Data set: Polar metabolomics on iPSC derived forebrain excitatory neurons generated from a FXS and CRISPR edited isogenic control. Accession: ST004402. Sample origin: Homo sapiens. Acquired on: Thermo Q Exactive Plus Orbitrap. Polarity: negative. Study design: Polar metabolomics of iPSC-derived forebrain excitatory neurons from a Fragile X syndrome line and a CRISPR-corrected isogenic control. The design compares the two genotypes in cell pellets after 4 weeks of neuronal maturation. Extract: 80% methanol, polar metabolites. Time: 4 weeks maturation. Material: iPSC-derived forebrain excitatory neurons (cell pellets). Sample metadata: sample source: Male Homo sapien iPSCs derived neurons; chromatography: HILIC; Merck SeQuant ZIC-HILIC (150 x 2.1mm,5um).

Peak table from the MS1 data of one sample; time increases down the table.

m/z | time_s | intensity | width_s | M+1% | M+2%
93.000 | 966 | 3.5e4 | 25 | - | -
117.019 | 969 | 1.5e5 | 6 | - | -
185.046 | 969 | 8.9e4 | 10 | - | -
118.003 | 969 | 8.1e4 | 12 | - | -
215.093 | 969 | 6.6e4 | 10 | - | -
199.073 | 969 | 6.5e4 | 39 | - | -
188.093 | 969 | 5.5e4 | 15 | - | -
186.041 | 969 | 5.1e4 | 13 | - | -
201.089 | 969 | 4.8e4 | 9 | - | -
215.068 | 969 | 4.6e4 | 17 | - | -
197.083 | 969 | 4.3e4 | 13 | - | -
149.082 | 969 | 4.3e4 | 7 | - | -
127.014 | 969 | 4.1e4 | 15 | - | -
187.073 | 969 | 3.9e4 | 9 | - | -
268.096 | 969 | 3.9e4 | 9 | - | -
164.065 | 969 | 3.7e4 | 19 | - | -
215.057 | 969 | 3.6e4 | 13 | - | -
141.020 | 969 | 3.6e4 | 7 | - | -
280.096 | 969 | 3.5e4 | 6 | - | -
235.083 | 969 | 3.4e4 | 4 | - | -
132.030 | 969 | 3.4e4 | 7 | - | -
141.066 | 971 | 4.8e4 | 7 | - | -
197.057 | 971 | 3.6e4 | 10 | - | -
218.104 | 971 | 3.5e4 | 29 | - | -
114.933 | 972 | 2.7e5 | 23 | - | -
117.020 | 972 | 1.2e5 | 4 | - | -
94.040 | 972 | 4.1e4 | 17 | - | -
186.067 | 973 | 4.2e4 | 12 | - | -
119.035 | 973 | 3.9e4 | 16 | - | -
94.971 | 973 | 3.9e4 | 13 | - | -
126.019 | 973 | 3.7e4 | 19 | - | -
221.068 | 973 | 3.6e4 | 9 | - | -
109.003 | 973 | 3.3e4 | 13 | - | -
131.043 | 973 | 3.3e4 | 9 | - | -
196.935 | 978 | 3.3e4 | 38 | - | -
74.992 | 979 | 1.2e5 | 33 | - | -
117.019 | 979 | 9.1e4 | 9 | - | -
116.923 | 984 | 4.0e4 | 20 | - | -
117.019 | 985 | 1.5e5 | 6 | - | -
232.084 | 985 | 9.3e4 | 3 | - | -
226.073 | 985 | 9.2e4 | 3 | - | -
168.041 | 985 | 5.5e4 | 29 | - | -
220.084 | 985 | 5.4e4 | 3 | - | -
172.070 | 985 | 4.7e4 | 33 | - | -
119.035 | 985 | 4.5e4 | 6 | - | -
242.068 | 985 | 4.5e4 | 4 | - | -
168.077 | 985 | 4.3e4 | 23 | - | -
188.046 | 985 | 3.8e4 | 6 | - | -
131.060 | 985 | 3.3e4 | 6 | - | -
156.041 | 985 | 3.2e4 | 6 | - | -
